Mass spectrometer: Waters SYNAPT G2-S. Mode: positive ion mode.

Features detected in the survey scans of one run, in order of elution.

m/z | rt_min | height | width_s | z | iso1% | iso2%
201.888 | 0.56 | 1.8e3 | 12 | - | - | -
123.057 | 0.76 | 7.2e2 | 32 | - | - | -
220.115 | 0.76 | 7.0e2 | 28 | - | - | -
309.179 | 0.76 | 4.6e2 | 48 | - | - | -
199.022 | 0.84 | 1.5e3 | 17 | - | - | -
241.030 | 0.84 | 1.5e3 | 20 | - | - | -
200.128 | 0.84 | 1.4e3 | 17 | - | - | -
281.076 | 0.84 | 1.1e3 | 20 | - | - | -
181.060 | 0.84 | 1.1e3 | 20 | - | - | -
356.948 | 0.90 | 1.3e3 | 20 | - | - | -
173.961 | 0.98 | 1.6e3 | 16 | - | - | -
230.981 | 0.98 | 1.6e3 | 16 | - | - | -
173.056 | 0.98 | 1.3e3 | 17 | - | - | -
261.988 | 0.98 | 9.7e2 | 12 | - | - | -
145.967 | 0.98 | 9.7e2 | 20 | - | - | -
101.977 | 0.98 | 8.8e2 | 25 | - | - | -
199.961 | 0.98 | 8.6e2 | 12 | - | - | -
242.983 | 0.98 | 7.7e2 | 16 | - | - | -
131.951 | 0.98 | 6.3e2 | 20 | - | - | -
155.951 | 0.98 | 5.9e2 | 16 | - | - | -
177.957 | 0.98 | 2.9e2 | 28 | - | - | -
224.067 | 1.04 | 1.7e3 | 16 | - | - | -
185.104 | 1.04 | 1.6e3 | 25 | - | - | -
349.139 | 1.04 | 1.2e3 | 15 | - | - | -
362.085 | 1.04 | 1.2e3 | 20 | - | - | -
354.128 | 1.04 | 8.0e2 | 20 | - | - | -
235.081 | 1.04 | 8.0e2 | 25 | - | - | -
111.007 | 1.04 | 7.3e2 | 28 | - | - | -
224.053 | 1.04 | 6.6e2 | 23 | - | - | -
168.981 | 1.04 | 5.5e2 | 20 | - | - | -
194.961 | 1.10 | 1.6e3 | 16 | - | - | -
350.123 | 1.10 | 9.5e2 | 25 | - | - | -
124.992 | 1.10 | 8.8e2 | 48 | - | - | -
240.968 | 1.10 | 6.5e2 | 33 | - | - | -
258.113 | 1.10 | 5.1e2 | 25 | - | - | -
143.035 | 1.18 | 1.8e3 | 25 | - | - | -
171.113 | 1.18 | 1.8e3 | 16 | - | - | -
168.029 | 1.18 | 1.7e3 | 16 | - | - | -
249.054 | 1.18 | 1.5e3 | 24 | - | - | -
163.087 | 1.18 | 1.2e3 | 20 | - | - | -
245.062 | 1.18 | 8.7e2 | 20 | - | - | -
271.108 | 1.18 | 5.4e2 | 25 | - | - | -
136.922 | 1.18 | 3.9e2 | 25 | - | - | -
187.127 | 1.18 | 3.8e2 | 40 | - | - | -
198.075 | 1.23 | 1.8e3 | 16 | - | - | -
236.017 | 1.23 | 1.6e3 | 20 | - | - | -
230.102 | 1.23 | 1.6e3 | 16 | - | - | -
261.083 | 1.23 | 1.2e3 | 16 | - | - | -
253.077 | 1.23 | 6.4e2 | 31 | - | - | -
149.072 | 1.23 | 4.6e2 | 16 | - | - | -
341.029 | 1.23 | 3.7e2 | 31 | - | - | -
245.161 | 1.31 | 1.8e3 | 16 | - | - | -
164.107 | 1.31 | 1.7e3 | 16 | - | - | -
167.083 | 1.31 | 1.1e3 | 33 | - | - | -
158.962 | 1.31 | 4.4e2 | 31 | - | - | -
209.939 | 1.31 | 3.5e2 | 21 | - | - | -
100.957 | 1.31 | 2.9e2 | 28 | - | - | -
311.125 | 1.31 | 2.9e2 | 20 | - | - | -
143.082 | 1.37 | 1.3e3 | 16 | - | - | -
185.042 | 1.37 | 1.1e3 | 16 | - | - | -
234.043 | 1.37 | 9.3e2 | 16 | - | - | -
222.037 | 1.37 | 9.2e2 | 16 | - | - | -
176.069 | 1.37 | 8.3e2 | 12 | - | - | -
104.071 | 1.37 | 7.9e2 | 16 | - | - | -
126.972 | 1.37 | 5.9e2 | 43 | - | - | -
144.992 | 1.37 | 5.8e2 | 28 | - | - | -
116.976 | 1.37 | 2.9e2 | 20 | - | - | -
192.949 | 1.37 | 2.8e2 | 23 | - | - | -
181.932 | 1.37 | 2.4e2 | 20 | - | - | -
129.055 | 1.45 | 1.2e3 | 23 | - | - | -
136.049 | 1.45 | 6.2e2 | 28 | - | - | -
247.049 | 1.45 | 3.6e2 | 20 | - | - | -
215.973 | 1.45 | 3.3e2 | 28 | - | - | -
233.113 | 1.50 | 1.8e3 | 15 | - | - | -
167.032 | 1.50 | 1.5e3 | 24 | - | - | -
148.040 | 1.50 | 1.5e3 | 16 | - | - | -
140.082 | 1.50 | 1.0e3 | 12 | - | - | -
243.073 | 1.50 | 1.0e3 | 15 | - | - | -
190.934 | 1.50 | 7.8e2 | 31 | - | - | -
218.929 | 1.50 | 6.0e2 | 40 | - | - | -
159.957 | 1.50 | 6.0e2 | 36 | - | - | -
273.096 | 1.50 | 5.8e2 | 24 | - | - | -
209.928 | 1.50 | 4.6e2 | 24 | - | - | -
206.997 | 1.50 | 4.6e2 | 15 | - | - | -
124.957 | 1.50 | 3.9e2 | 20 | - | - | -
199.181 | 1.50 | 3.9e2 | 40 | - | - | -
142.966 | 1.50 | 3.4e2 | 20 | - | - | -
159.065 | 1.56 | 1.9e3 | 12 | - | - | -
365.045 | 1.56 | 1.1e3 | 20 | - | - | -
151.923 | 1.56 | 8.6e2 | 36 | - | - | -
423.086 | 1.56 | 6.2e2 | 28 | - | - | -
130.967 | 1.56 | 5.9e2 | 36 | - | - | -
112.956 | 1.56 | 5.7e2 | 41 | - | - | -
182.997 | 1.56 | 5.6e2 | 23 | - | - | -
117.936 | 1.56 | 4.4e2 | 36 | - | - | -
139.989 | 1.56 | 3.7e2 | 43 | - | - | -
161.097 | 1.56 | 3.3e2 | 31 | - | - | -
143.034 | 1.64 | 1.8e3 | 20 | - | - | -
195.912 | 1.64 | 1.7e3 | 41 | - | - | -
289.090 | 1.64 | 1.2e3 | 12 | - | - | -
287.100 | 1.64 | 1.1e3 | 51 | - | - | -
141.959 | 1.64 | 8.7e2 | 41 | - | - | -
303.986 | 1.64 | 8.5e2 | 15 | - | - | -
242.012 | 1.64 | 7.8e2 | 20 | - | - | -
268.910 | 1.64 | 6.4e2 | 31 | - | - | -
114.972 | 1.64 | 4.9e2 | 31 | - | - | -
208.943 | 1.64 | 4.2e2 | 28 | - | - | -
172.978 | 1.64 | 3.9e2 | 28 | - | - | -
245.894 | 1.64 | 3.1e2 | 15 | - | - | -
377.141 | 1.70 | 1.7e3 | 21 | - | - | -
195.077 | 1.70 | 1.1e3 | 13 | - | - | -
125.987 | 1.70 | 4.9e2 | 36 | - | - | -
149.047 | 1.78 | 1.9e3 | 20 | - | - | -
303.072 | 1.84 | 1.7e3 | 21 | - | - | -
178.123 | 1.84 | 1.7e3 | 32 | - | - | -
202.086 | 1.84 | 1.7e3 | 37 | - | - | -
158.097 | 1.92 | 1.8e3 | 42 | - | - | -
124.076 | 1.92 | 1.7e3 | 25 | - | - | -
226.070 | 1.92 | 1.7e3 | 24 | - | - | -
280.118 | 1.92 | 1.7e3 | 29 | - | - | -
206.118 | 1.92 | 1.6e3 | 20 | - | - | -
193.098 | 1.92 | 1.5e3 | 15 | - | - | -
162.022 | 1.92 | 1.5e3 | 33 | - | - | -
319.068 | 1.92 | 1.1e3 | 17 | - | - | -
191.070 | 1.98 | 1.8e3 | 41 | - | - | -
413.105 | 1.98 | 1.8e3 | 20 | - | - | -
110.071 | 1.98 | 1.7e3 | 24 | - | - | -
204.102 | 1.98 | 1.6e3 | 33 | - | - | -
215.140 | 1.98 | 1.6e3 | 29 | - | - | -
241.118 | 1.98 | 1.2e3 | 25 | - | - | -
149.072 | 1.98 | 9.1e2 | 29 | - | - | -
421.110 | 2.03 | 1.8e3 | 41 | - | - | -
283.076 | 2.03 | 1.8e3 | 33 | - | - | -
169.050 | 2.03 | 1.8e3 | 20 | - | - | -
437.105 | 2.03 | 1.7e3 | 34 | - | - | -
191.082 | 2.03 | 1.7e3 | 37 | - | - | -
135.092 | 2.03 | 1.5e3 | 32 | - | - | -
266.102 | 2.03 | 1.1e3 | 29 | - | - | -
123.081 | 2.12 | 1.7e3 | 32 | - | - | -
410.109 | 2.12 | 1.6e3 | 24 | - | - | -
122.061 | 2.12 | 1.6e3 | 45 | - | - | -
234.113 | 2.12 | 1.4e3 | 24 | - | - | -
187.109 | 2.12 | 1.2e3 | 72 | - | - | -
286.108 | 2.12 | 1.1e3 | 25 | - | - | -
205.048 | 2.17 | 1.6e3 | 34 | - | - | -
133.065 | 2.17 | 1.4e3 | 57 | - | - | -
439.122 | 2.17 | 1.4e3 | 29 | - | - | -
313.162 | 2.17 | 1.2e3 | 32 | - | - | -
267.084 | 2.17 | 1.2e3 | 25 | - | - | -
161.096 | 2.17 | 1.2e3 | 52 | - | - | -
264.123 | 2.17 | 1.1e3 | 36 | - | - | -
189.053 | 2.17 | 7.1e2 | 29 | - | - | -
121.102 | 2.25 | 1.9e3 | 37 | - | - | -
135.081 | 2.25 | 1.9e3 | 20 | - | - | -
205.123 | 2.25 | 1.7e3 | 24 | - | - | -
469.204 | 2.25 | 1.5e3 | 65 | - | - | -
250.108 | 2.25 | 1.4e3 | 32 | - | - | -
159.117 | 2.25 | 1.2e3 | 52 | - | - | -
121.065 | 2.25 | 1.2e3 | 69 | - | - | -
151.112 | 2.25 | 1.2e3 | 29 | - | - | -
161.060 | 2.31 | 1.7e3 | 36 | - | - | -
183.065 | 2.31 | 1.6e3 | 41 | - | - | -
209.154 | 2.31 | 8.6e2 | 44 | - | - | -
246.076 | 2.39 | 1.8e3 | 45 | - | - | -
369.116 | 2.39 | 1.1e3 | 49 | - | - | -
443.153 | 2.39 | 7.1e2 | 29 | - | - | -
433.110 | 2.39 | 6.9e2 | 49 | - | - | -
443.187 | 2.45 | 1.6e3 | 20 | - | - | -
251.089 | 2.45 | 1.5e3 | 37 | - | - | -
293.137 | 2.45 | 1.3e3 | 37 | - | - | -
179.107 | 2.45 | 1.1e3 | 40 | - | - | -
191.144 | 2.51 | 1.5e3 | 25 | - | - | -
328.118 | 2.51 | 1.4e3 | 29 | - | - | -
191.002 | 2.51 | 1.3e3 | 29 | - | - | -
249.147 | 2.51 | 1.1e3 | 28 | - | - | -
245.081 | 2.51 | 1.0e3 | 17 | - | - | -
157.102 | 2.51 | 6.5e2 | 28 | - | - | -
177.091 | 2.59 | 1.2e3 | 57 | - | - | -
277.105 | 2.59 | 1.2e3 | 40 | - | - | -
203.069 | 2.59 | 9.2e2 | 37 | - | - | -
345.154 | 2.65 | 1.8e3 | 49 | - | - | -
413.177 | 2.65 | 1.7e3 | 24 | - | - | -
237.111 | 2.65 | 1.1e3 | 44 | - | - | -
221.117 | 2.65 | 6.5e2 | 73 | - | - | -
445.168 | 2.73 | 1.7e3 | 25 | - | - | -
163.112 | 2.73 | 9.5e2 | 69 | - | - | -
175.112 | 2.73 | 8.7e2 | 88 | - | - | -
291.120 | 2.73 | 8.6e2 | 65 | - | - | -
128.063 | 2.73 | 8.3e2 | 52 | - | - | -
267.159 | 2.73 | 7.6e2 | 17 | - | - | -
274.091 | 2.73 | 5.7e2 | 45 | - | - | -
309.167 | 2.73 | 5.5e2 | 45 | - | - | -
169.086 | 2.79 | 9.6e2 | 32 | - | - | -
193.122 | 2.79 | 9.5e2 | 40 | - | - | -
161.133 | 2.79 | 8.3e2 | 57 | - | - | -
263.128 | 2.79 | 7.6e2 | 37 | - | - | -
175.076 | 2.79 | 6.8e2 | 37 | - | - | -
377.084 | 2.79 | 6.7e2 | 33 | - | - | -
197.081 | 2.87 | 1.9e3 | 40 | - | - | -
203.107 | 2.87 | 9.4e2 | 49 | - | - | -
268.118 | 2.87 | 7.6e2 | 41 | - | - | -
145.065 | 2.87 | 7.1e2 | 68 | - | - | -
201.164 | 2.87 | 6.9e2 | 37 | - | - | -
201.125 | 2.93 | 1.0e3 | 25 | - | - | -
141.071 | 2.93 | 6.5e2 | 36 | - | - | -
111.081 | 2.99 | 7.6e2 | 20 | - | - | -
123.118 | 2.99 | 4.7e2 | 56 | - | - | -
359.132 | 3.07 | 1.9e3 | 20 | - | - | -
407.096 | 3.07 | 1.3e3 | 20 | - | - | -
248.092 | 3.07 | 1.0e3 | 28 | - | - | -
187.125 | 3.07 | 9.0e2 | 37 | - | - | -
297.167 | 3.07 | 4.8e2 | 25 | - | - | -
280.096 | 3.07 | 3.7e2 | 36 | - | - | -
291.130 | 3.12 | 1.8e3 | 28 | - | - | -
453.209 | 3.12 | 1.8e3 | 53 | - | - | -
239.126 | 3.12 | 1.2e3 | 61 | - | - | -
439.120 | 3.12 | 1.2e3 | 25 | - | - | -
217.122 | 3.12 | 6.1e2 | 52 | - | - | -
471.185 | 3.12 | 5.6e2 | 40 | - | - | -
229.085 | 3.12 | 4.5e2 | 41 | - | - | -
407.130 | 3.20 | 1.6e3 | 28 | - | - | -
323.157 | 3.20 | 1.6e3 | 20 | - | - | -
134.060 | 3.20 | 1.5e3 | 20 | - | - | -
405.113 | 3.20 | 1.1e3 | 53 | - | - | -
203.071 | 3.20 | 9.9e2 | 33 | - | - | -
275.130 | 3.20 | 6.0e2 | 32 | - | - | -
116.070 | 3.20 | 5.0e2 | 20 | - | - | -
179.918 | 3.20 | 3.8e2 | 21 | - | - | -
196.911 | 3.20 | 3.7e2 | 28 | - | - | -
100.957 | 3.26 | 7.8e2 | 52 | - | - | -
253.141 | 3.26 | 7.2e2 | 48 | - | - | -
295.094 | 3.34 | 1.5e3 | 36 | - | - | -
173.133 | 3.34 | 1.2e3 | 36 | - | - | -
219.138 | 3.34 | 9.3e2 | 36 | - | - | -
429.174 | 3.34 | 6.7e2 | 63 | - | - | -
227.127 | 3.34 | 4.6e2 | 25 | - | - | -
313.104 | 3.34 | 3.8e2 | 23 | - | - | -
307.116 | 3.40 | 1.6e3 | 20 | - | - | -
231.102 | 3.40 | 1.2e3 | 28 | - | - | -
136.932 | 3.40 | 1.0e3 | 165 | - | - | -
259.095 | 3.40 | 8.1e2 | 23 | - | - | -
454.211 | 3.40 | 5.4e2 | 45 | - | - | -
135.993 | 3.40 | 3.0e2 | 72 | - | - | -
232.098 | 3.46 | 9.6e2 | 40 | - | - | -
353.119 | 3.46 | 5.5e2 | 44 | - | - | -
193.132 | 3.46 | 3.0e2 | 44 | - | - | -
117.070 | 3.53 | 1.9e3 | 16 | - | - | -
247.098 | 3.53 | 1.3e3 | 28 | - | - | -
455.224 | 3.53 | 1.1e3 | 28 | - | - | -
469.177 | 3.53 | 7.5e2 | 25 | - | - | -
253.180 | 3.53 | 6.3e2 | 16 | - | - | -
277.143 | 3.53 | 4.6e2 | 20 | - | - | -
113.941 | 3.53 | 3.1e2 | 28 | - | - | -
269.136 | 3.59 | 1.3e3 | 31 | - | - | -
159.957 | 3.59 | 7.9e2 | 104 | - | - | -
141.019 | 3.59 | 4.3e2 | 20 | - | - | -
116.951 | 3.59 | 3.4e2 | 48 | - | - | -
103.956 | 3.59 | 2.9e2 | 68 | - | - | -
387.162 | 3.67 | 1.8e3 | 36 | - | - | -
219.099 | 3.67 | 1.2e3 | 28 | - | - | -
447.126 | 3.67 | 6.6e2 | 23 | - | - | -
408.133 | 3.67 | 6.5e2 | 60 | - | - | -
251.092 | 3.67 | 3.2e2 | 41 | - | - | -
151.076 | 3.73 | 1.6e3 | 20 | - | - | -
379.097 | 3.73 | 1.1e3 | 23 | - | - | -
365.120 | 3.73 | 9.8e2 | 16 | - | - | -
267.157 | 3.73 | 9.2e2 | 21 | - | - | -
165.054 | 3.81 | 1.1e3 | 25 | - | - | -
401.142 | 3.81 | 9.4e2 | 40 | - | - | -
394.196 | 3.81 | 5.5e2 | 28 | - | - | -
196.913 | 3.81 | 5.1e2 | 48 | - | - | -
137.965 | 3.81 | 3.1e2 | 51 | - | - | -
207.100 | 3.86 | 1.9e3 | 16 | - | - | -
477.136 | 3.86 | 1.7e3 | 41 | - | - | -
473.197 | 3.86 | 1.6e3 | 20 | - | - | -
274.201 | 3.86 | 1.2e3 | 28 | - | - | -
195.101 | 3.86 | 4.7e2 | 40 | - | - | -
193.917 | 3.86 | 4.0e2 | 36 | - | - | -
213.923 | 3.86 | 3.8e2 | 155 | - | - | -
102.014 | 3.86 | 3.3e2 | 40 | - | - | -
335.146 | 3.86 | 3.0e2 | 53 | - | - | -
343.139 | 3.92 | 1.8e3 | 12 | - | - | -
405.112 | 3.92 | 1.5e3 | 36 | - | - | -
251.126 | 3.92 | 1.5e3 | 28 | - | - | -
149.060 | 3.92 | 1.4e3 | 25 | - | - | -
183.102 | 3.92 | 1.4e3 | 12 | - | - | -
137.060 | 3.92 | 1.4e3 | 15 | - | - | -
167.107 | 3.92 | 7.9e2 | 15 | - | - | -
499.117 | 3.92 | 7.0e2 | 23 | - | - | -
215.107 | 3.92 | 6.4e2 | 41 | - | - | -
273.112 | 3.92 | 5.3e2 | 36 | - | - | -
431.130 | 3.92 | 3.6e2 | 36 | - | - | -
481.131 | 4.00 | 1.5e3 | 28 | - | - | -
421.110 | 4.00 | 1.5e3 | 25 | - | - | -
144.993 | 4.00 | 7.7e2 | 208 | - | - | -
295.148 | 4.00 | 4.3e2 | 36 | - | - | -
111.969 | 4.00 | 3.1e2 | 72 | - | - | -
174.129 | 4.00 | 2.9e2 | 31 | - | - | -
201.888 | 4.00 | 2.8e2 | 36 | - | - | -
393.189 | 4.00 | 2.7e2 | 44 | - | - | -
191.143 | 4.06 | 1.5e3 | 35 | - | - | -
199.181 | 4.06 | 1.4e3 | 25 | - | - | -
126.972 | 4.06 | 1.4e3 | 249 | - | - | -
423.127 | 4.06 | 1.4e3 | 44 | - | - | -
271.151 | 4.06 | 7.3e2 | 36 | - | - | -
277.143 | 4.06 | 4.2e2 | 25 | - | - | -
189.091 | 4.14 | 1.5e3 | 16 | - | - | -
105.034 | 4.14 | 1.2e3 | 25 | - | - | -
399.162 | 4.14 | 1.1e3 | 20 | - | - | -
289.103 | 4.14 | 7.4e2 | 36 | - | - | -
110.009 | 4.14 | 4.4e2 | 132 | - | - | -
129.071 | 4.14 | 3.6e2 | 28 | - | - | -
471.183 | 4.19 | 1.5e3 | 23 | - | - | -
135.118 | 4.19 | 1.2e3 | 16 | - | - | -
326.196 | 4.19 | 1.2e3 | 21 | - | - | -
523.252 | 4.19 | 9.9e2 | 23 | - | - | -
171.101 | 4.19 | 3.2e2 | 40 | - | - | -
451.194 | 4.27 | 1.8e3 | 20 | - | - | -
251.127 | 4.27 | 1.4e3 | 23 | - | - | -
133.065 | 4.27 | 1.2e3 | 12 | - | - | -
397.146 | 4.33 | 1.6e3 | 16 | - | - | -
413.142 | 4.33 | 8.0e2 | 36 | - | - | -
209.939 | 4.33 | 7.0e2 | 152 | - | - | -
280.097 | 4.39 | 3.3e2 | 104 | - | - | -
197.908 | 4.39 | 2.9e2 | 56 | - | - | -
116.975 | 4.39 | 2.8e2 | 20 | - | - | -
167.105 | 4.39 | 2.5e2 | 33 | - | - | -
186.956 | 4.39 | 2.2e2 | 40 | - | - | -
215.017 | 4.39 | 2.0e2 | 36 | - | - | -
303.195 | 4.47 | 1.6e3 | 35 | - | - | -
427.195 | 4.47 | 1.0e3 | 28 | - | - | -
175.149 | 4.47 | 9.4e2 | 28 | - | - | -
229.155 | 4.47 | 6.8e2 | 16 | - | - | -
199.148 | 4.47 | 5.2e2 | 23 | - | - | -
171.081 | 4.53 | 1.9e3 | 32 | - | - | -
143.085 | 4.53 | 1.8e3 | 25 | - | - | -
133.101 | 4.53 | 1.8e3 | 16 | - | - | -
382.069 | 4.53 | 1.8e3 | 32 | - | - | -
235.096 | 4.53 | 1.5e3 | 21 | - | - | -
119.086 | 4.53 | 1.5e3 | 28 | - | - | -
189.128 | 4.53 | 1.5e3 | 16 | - | - | -
187.112 | 4.53 | 1.5e3 | 25 | - | - | -
131.086 | 4.53 | 1.5e3 | 20 | - | - | -
128.063 | 4.53 | 1.4e3 | 28 | - | - | -
211.112 | 4.53 | 1.3e3 | 25 | - | - | -
159.081 | 4.53 | 1.3e3 | 16 | - | - | -
132.081 | 4.53 | 1.2e3 | 32 | - | - | -
109.102 | 4.53 | 1.1e3 | 25 | - | - | -
181.122 | 4.53 | 1.0e3 | 25 | - | - | -
175.112 | 4.53 | 1.0e3 | 28 | - | - | -
203.142 | 4.53 | 1.0e3 | 25 | - | - | -
232.997 | 4.53 | 1.0e3 | 21 | - | - | -
157.102 | 4.53 | 9.6e2 | 32 | - | - | -
141.070 | 4.53 | 9.4e2 | 21 | - | - | -
173.096 | 4.53 | 8.2e2 | 16 | - | - | -
207.138 | 4.53 | 7.8e2 | 32 | - | - | -
217.085 | 4.53 | 7.7e2 | 25 | - | - | -
171.117 | 4.53 | 7.7e2 | 35 | - | - | -
187.075 | 4.53 | 7.6e2 | 32 | - | - | -
154.967 | 4.53 | 7.6e2 | 33 | - | - | -
179.107 | 4.53 | 7.4e2 | 36 | - | - | -
217.122 | 4.53 | 7.0e2 | 36 | - | - | -
155.085 | 4.53 | 5.4e2 | 28 | - | - | -
185.133 | 4.53 | 4.7e2 | 40 | - | - | -
123.044 | 4.53 | 4.6e2 | 51 | - | - | -
109.066 | 4.53 | 4.3e2 | 56 | - | - | -
453.209 | 4.61 | 1.0e3 | 48 | - | - | -
457.205 | 4.61 | 7.4e2 | 72 | - | - | -
142.967 | 4.66 | 8.9e2 | 197 | - | - | -
221.117 | 4.66 | 8.5e2 | 40 | - | - | -
451.155 | 4.66 | 7.6e2 | 36 | - | - | -
138.990 | 4.66 | 4.3e2 | 143 | - | - | -
309.175 | 4.66 | 2.5e2 | 68 | - | - | -
291.120 | 4.74 | 1.5e3 | 20 | - | - | -
147.080 | 4.74 | 1.2e3 | 43 | - | - | -
235.132 | 4.74 | 1.0e3 | 41 | - | - | -
273.109 | 4.74 | 8.7e2 | 12 | - | - | -
201.956 | 4.74 | 7.5e2 | 84 | - | - | -
139.956 | 4.74 | 6.9e2 | 23 | - | - | -
473.236 | 4.74 | 5.1e2 | 51 | - | - | -
277.141 | 4.74 | 4.1e2 | 31 | - | - | -
113.941 | 4.74 | 3.4e2 | 51 | - | - | -
183.118 | 4.80 | 1.0e3 | 44 | - | - | -
110.976 | 4.80 | 5.4e2 | 36 | - | - | -
202.049 | 4.80 | 4.4e2 | 32 | - | - | -
223.169 | 4.80 | 2.7e2 | 41 | - | - | -
138.054 | 4.80 | 2.4e2 | 44 | - | - | -
479.119 | 4.86 | 1.7e3 | 20 | - | - | -
114.972 | 4.86 | 7.6e2 | 217 | - | - | -
192.949 | 4.86 | 7.0e2 | 173 | - | - | -
207.107 | 4.86 | 6.6e2 | 59 | - | - | -
453.175 | 4.86 | 3.2e2 | 68 | - | - | -
411.161 | 4.94 | 1.6e3 | 39 | - | - | -
163.075 | 4.94 | 1.4e3 | 20 | - | - | -
117.935 | 4.94 | 1.3e3 | 185 | - | - | -
245.894 | 4.94 | 1.0e3 | 44 | - | - | -
411.199 | 4.94 | 7.8e2 | 28 | - | - | -
131.951 | 4.94 | 7.7e2 | 81 | - | - | -
195.102 | 4.94 | 6.1e2 | 33 | - | - | -
179.918 | 4.94 | 5.1e2 | 72 | - | - | -
